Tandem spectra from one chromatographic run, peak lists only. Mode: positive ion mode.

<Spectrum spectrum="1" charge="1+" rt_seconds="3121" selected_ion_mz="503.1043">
<mz_values>147.065 149.044 167.054 221.083 225.042 239.093 264.267 281.049 299.060 324.985 326.964 341.016 344.974 359.026 362.272 399.004 415.034 443.253</mz_values>
<intensity_values>7 100 21 20 1 8 5 57 72 1 14 14 45 19 2 1 36 1</intensity_values>
</Spectrum>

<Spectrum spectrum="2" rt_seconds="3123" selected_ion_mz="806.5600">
<mz_values>184.038 622.573 623.556 665.612 746.619 747.587 748.575 788.661</mz_values>
<intensity_values>29 1 16 2 8 100 19 2</intensity_values>
</Spectrum>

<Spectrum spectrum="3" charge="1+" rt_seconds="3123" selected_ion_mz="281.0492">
<mz_values>248.986 265.018 266.998 281.050</mz_values>
<intensity_values>1 20 5 100</intensity_values>
</Spectrum>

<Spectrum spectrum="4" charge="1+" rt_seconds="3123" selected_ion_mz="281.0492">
<mz_values>107.011 117.059 123.125 125.163 140.976 146.860 152.868 161.086 165.081 167.197 169.077 171.157 175.206 183.113 185.207 197.108 206.253 207.132 217.222 220.222 221.121 222.098 235.233 239.107 245.200 262.293 263.260 264.252</mz_values>
<intensity_values>4 3 5 5 3 2 2 2 8 6 5 2 3 3 3 5 3 8 3 4 14 5 11 6 12 7 100 8</intensity_values>
</Spectrum>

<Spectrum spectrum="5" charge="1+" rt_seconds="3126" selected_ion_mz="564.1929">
<mz_values>127.010 139.128 181.094 233.133 251.259 252.301 267.238 280.974 298.120 307.173 308.054 311.192 346.094 364.250 389.339 423.268 431.379 445.078 476.083 483.353 486.892 501.554 504.474 519.213 528.675 545.578 546.448 547.497</mz_values>
<intensity_values>7 7 7 6 10 8 6 14 14 11 14 9 81 6 10 11 6 44 14 14 10 17 16 53 19 54 100 25</intensity_values>
</Spectrum>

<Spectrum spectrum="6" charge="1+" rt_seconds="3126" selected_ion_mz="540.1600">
<mz_values>149.044 150.043 151.041 167.054 169.051 223.078 225.059 281.049 282.050 283.046 284.048 285.044 299.060 300.060 301.057 302.057 303.054 343.014 345.012 346.972 347.972 348.969 361.025 362.025 363.022 417.033 418.032 419.030</mz_values>
<intensity_values>66 13 47 13 9 12 9 20 21 75 25 26 30 28 100 34 42 8 9 20 11 16 13 7 13 23 16 64</intensity_values>
</Spectrum>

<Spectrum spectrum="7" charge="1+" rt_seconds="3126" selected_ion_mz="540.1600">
<mz_values>281.063 282.104 283.060 284.049 285.088 506.151 507.173 522.258 523.194 523.827</mz_values>
<intensity_values>3 3 11 5 6 3 40 4 100 4</intensity_values>
</Spectrum>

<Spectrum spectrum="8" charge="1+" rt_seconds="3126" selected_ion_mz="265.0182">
<mz_values>81.110 97.008 112.910 115.101 120.975 125.030 127.158 137.032 145.147 149.110 161.090 163.090 165.131 179.087 183.115 187.192 204.089 205.177 209.168 214.037 219.145 223.146 228.173 229.251 235.106 246.246 247.244 248.195</mz_values>
<intensity_values>7 6 5 4 5 18 6 5 7 8 5 4 8 6 4 6 9 38 9 4 5 21 9 22 6 11 100 17</intensity_values>
</Spectrum>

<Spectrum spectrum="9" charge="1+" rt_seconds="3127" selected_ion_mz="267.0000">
<mz_values>95.084 98.095 176.871 197.131 211.146 248.979 249.987 250.985 256.955 258.920</mz_values>
<intensity_values>51 45 36 51 100 40 71 45 37 99</intensity_values>
</Spectrum>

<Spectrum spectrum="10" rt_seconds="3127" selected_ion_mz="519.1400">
<mz_values>106.860 110.860 112.934 117.060 137.115 147.065 149.044 167.054 221.083 223.062 225.042 239.095 281.049 299.060 326.963 341.017 344.974 355.065 359.026 415.034 416.817</mz_values>
<intensity_values>1 1 1 1 1 6 59 12 10 6 3 5 76 100 9 8 27 3 14 29 2</intensity_values>
</Spectrum>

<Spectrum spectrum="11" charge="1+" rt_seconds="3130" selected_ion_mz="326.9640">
<mz_values>98.984 174.991 296.914 311.939 326.964</mz_values>
<intensity_values>3 1 1 2 100</intensity_values>
</Spectrum>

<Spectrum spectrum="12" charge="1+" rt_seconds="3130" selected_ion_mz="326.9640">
<mz_values>137.044 137.968 140.113 174.962 203.183 222.166 227.125 240.991 250.946 251.771 257.141 261.305 267.263 281.214 282.168 283.305 284.204 291.247 295.347 308.318 309.221 310.189</mz_values>
<intensity_values>2 1 1 12 2 1 1 1 100 2 2 1 7 1 1 2 2 1 2 7 11 5</intensity_values>
</Spectrum>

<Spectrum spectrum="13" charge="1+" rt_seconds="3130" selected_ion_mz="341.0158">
<mz_values>109.108 111.103 137.128 139.097 151.054 169.065 209.123 211.191 225.264 229.153 246.071 255.108 263.286 267.167 271.293 281.152 283.219 285.267 295.305 298.082 299.288 305.308 309.227 322.311 323.203 324.952 326.059 326.791</mz_values>
<intensity_values>4 11 5 4 9 4 3 7 3 4 4 4 7 7 5 46 9 13 9 5 7 12 3 19 41 100 56 5</intensity_values>
</Spectrum>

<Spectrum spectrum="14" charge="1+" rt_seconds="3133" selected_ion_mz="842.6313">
<mz_values>184.096 306.010 458.351 655.655 656.664 657.668 658.749 701.709 782.897 783.650 784.687 785.581 824.574</mz_values>
<intensity_values>1 1 1 8 10 100 2 14 4 10 69 1 5</intensity_values>
</Spectrum>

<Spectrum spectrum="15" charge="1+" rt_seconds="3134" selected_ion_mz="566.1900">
<mz_values>177.175 217.092 266.317 267.198 281.322 304.250 311.130 325.133 388.464 393.199 420.300 421.463 424.522 429.206 435.402 436.098 503.381 506.342 507.372 519.311 520.401 521.437 522.758 530.540 531.408 547.583 548.575 549.519</mz_values>
<intensity_values>5 9 5 5 6 6 100 6 7 8 8 6 7 6 12 8 21 13 9 5 14 40 8 12 8 24 44 12</intensity_values>
</Spectrum>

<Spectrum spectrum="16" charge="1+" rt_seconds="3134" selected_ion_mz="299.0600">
<mz_values>137.023 149.156 153.135 159.141 161.027 169.146 179.177 193.143 196.999 198.154 199.099 204.102 211.102 217.063 225.276 233.160 237.206 239.159 240.226 243.094 245.271 251.268 253.132 254.059 267.166 281.263 282.202 283.032</mz_values>
<intensity_values>3 5 6 4 3 7 4 7 5 4 16 5 8 8 9 5 5 43 8 12 2 3 33 5 14 100 42 18</intensity_values>
</Spectrum>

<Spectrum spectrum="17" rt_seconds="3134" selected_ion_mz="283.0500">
<mz_values>252.000 266.019 267.015 283.047</mz_values>
<intensity_values>1 1 2 100</intensity_values>
</Spectrum>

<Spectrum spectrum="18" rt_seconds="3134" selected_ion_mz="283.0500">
<mz_values>95.083 97.052 122.988 135.077 137.145 139.085 147.057 152.997 157.116 162.946 165.042 181.878 187.168 191.245 199.191 213.158 223.249 225.051 227.219 237.016 241.220 247.094 247.901 248.829 251.265 265.239 266.093 267.029</mz_values>
<intensity_values>2 2 3 1 1 1 2 2 1 1 3 3 2 5 2 2 2 8 2 4 4 14 4 4 4 100 7 17</intensity_values>
</Spectrum>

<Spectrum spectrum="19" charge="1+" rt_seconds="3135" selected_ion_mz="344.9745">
<mz_values>120.086 137.016 149.156 169.186 170.215 188.132 209.177 212.177 233.238 239.219 243.156 252.220 258.104 271.193 272.260 275.185 281.264 282.282 283.791 285.238 287.175 299.265 300.283 303.146 309.270 327.283 328.310 329.271</mz_values>
<intensity_values>8 21 14 14 15 11 13 10 10 12 21 13 10 20 16 9 24 12 18 14 70 55 72 58 10 100 69 14</intensity_values>
</Spectrum>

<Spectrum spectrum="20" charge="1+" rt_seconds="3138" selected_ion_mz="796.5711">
<mz_values>184.035 407.297 412.302 487.340 505.279 655.581 673.581 737.558 753.562 754.575 778.648</mz_values>
<intensity_values>33 1 6 2 4 22 11 5 100 2 2</intensity_values>
</Spectrum>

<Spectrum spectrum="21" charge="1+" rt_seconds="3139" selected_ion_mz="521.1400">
<mz_values>221.167 223.048 281.048 282.042 283.044 299.121 301.137 343.077 416.947 475.428 476.419 502.545 503.549 504.455 505.184</mz_values>
<intensity_values>1 1 21 11 34 2 2 1 2 7 8 11 10 8 100</intensity_values>
</Spectrum>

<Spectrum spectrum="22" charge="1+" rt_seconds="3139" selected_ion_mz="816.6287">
<mz_values>183.997 184.818 506.492 550.388 629.637 630.764 631.641 632.492 633.479 674.001 675.018 675.628 732.708 755.661 756.594 757.595 758.650 772.539 773.592 797.996 798.765 799.799</mz_values>
<intensity_values>93 4 2 14 5 7 100 3 1 1 3 15 1 3 26 19 19 2 2 3 10 2</intensity_values>
</Spectrum>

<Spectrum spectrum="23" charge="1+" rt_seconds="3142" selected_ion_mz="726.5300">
<mz_values>267.335 361.356 362.336 363.322 364.346 365.297 366.280 366.926 585.609 666.583 667.591 681.463 707.634 708.610</mz_values>
<intensity_values>2 16 31 22 71 100 55 3 3 1 2 2 2 38</intensity_values>
</Spectrum>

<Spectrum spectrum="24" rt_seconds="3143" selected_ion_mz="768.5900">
<mz_values>184.058 185.080 186.049 480.422 481.401 482.406 526.416 527.505 528.405 563.639 585.590 625.577 626.644 627.631 628.599 709.571 710.589</mz_values>
<intensity_values>100 25 7 1 2 2 4 8 5 1 14 2 2 53 1 75 2</intensity_values>
</Spectrum>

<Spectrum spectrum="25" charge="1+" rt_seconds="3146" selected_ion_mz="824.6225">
<mz_values>184.001 184.878 262.131 436.365 526.356 544.403 597.820 611.615 625.645 627.574 639.737 641.684 683.678 742.655 743.745 750.745 764.628 765.591 766.622 767.606 779.524 781.648 788.833 789.758 792.674 806.055 806.710 807.806</mz_values>
<intensity_values>32 3 7 3 2 4 2 2 3 3 18 4 8 8 3 3 9 33 100 3 5 3 2 4 4 7 23 6</intensity_values>
</Spectrum>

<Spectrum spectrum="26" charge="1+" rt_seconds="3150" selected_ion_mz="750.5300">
<mz_values>184.069 362.264 364.304 365.285 366.272 385.299 386.302 387.313 388.296 390.302 609.558 610.323 732.611</mz_values>
<intensity_values>2 2 16 17 8 4 7 6 1 2 100 3 7</intensity_values>
</Spectrum>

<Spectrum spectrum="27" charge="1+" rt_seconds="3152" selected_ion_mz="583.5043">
<mz_values>133.145 163.202 171.211 175.077 185.170 187.207 201.173 203.187 243.226 267.247 269.240 271.242 277.315 279.273 279.985 285.239 287.307 305.295 315.259 397.427 481.573 491.578 493.565 509.600 525.487 547.564 565.567 566.619</mz_values>
<intensity_values>3 3 4 4 4 4 6 9 3 9 18 5 7 100 7 15 6 4 3 3 4 18 3 6 3 8 34 3</intensity_values>
</Spectrum>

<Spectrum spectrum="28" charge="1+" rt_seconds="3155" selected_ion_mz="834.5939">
<mz_values>183.958 355.100 522.502 649.529 650.621 651.647 747.558 773.650 774.571 775.562 776.606 815.731 816.662</mz_values>
<intensity_values>100 1 1 14 4 2 2 3 27 11 3 1 3</intensity_values>
</Spectrum>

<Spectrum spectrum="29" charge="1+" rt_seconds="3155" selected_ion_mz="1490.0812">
<mz_values>706.657 707.723 720.684 721.776 725.079 732.767 733.685 746.762 747.701 756.754 758.643 759.669 772.669 773.569 784.708 785.755 798.758 799.745 844.765 883.616 941.927 942.889 967.894 1206.830 1368.301 1432.282 1473.176 1474.137</mz_values>
<intensity_values>44 36 9 15 4 48 100 13 10 5 77 93 16 20 44 55 10 15 8 4 19 8 6 4 4 29 5 4</intensity_values>
</Spectrum>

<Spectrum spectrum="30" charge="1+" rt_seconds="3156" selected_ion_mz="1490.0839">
<mz_values>625.536 706.630 707.783 720.703 732.579 733.269 746.728 754.685 758.670 759.869 768.783 769.751 772.675 773.730 774.851 783.833 784.751 785.674 791.868 798.780 889.669 906.618 915.691 941.779 942.711 967.736 1431.144 1472.417</mz_values>
<intensity_values>2 43 2 4 90 3 9 2 100 4 2 2 21 2 2 2 64 5 3 10 6 2 5 6 2 3 9 2</intensity_values>
</Spectrum>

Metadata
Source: Mus musculus
Acquired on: LTQ Orbitrap Velos
Sample: method: lipidomics LC-MS/MS positive mode, LTQ Orbitrap Velos; time: 1 days; material: lung
Title: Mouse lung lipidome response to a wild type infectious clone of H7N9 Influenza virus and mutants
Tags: omics, lipidomics, H7N9
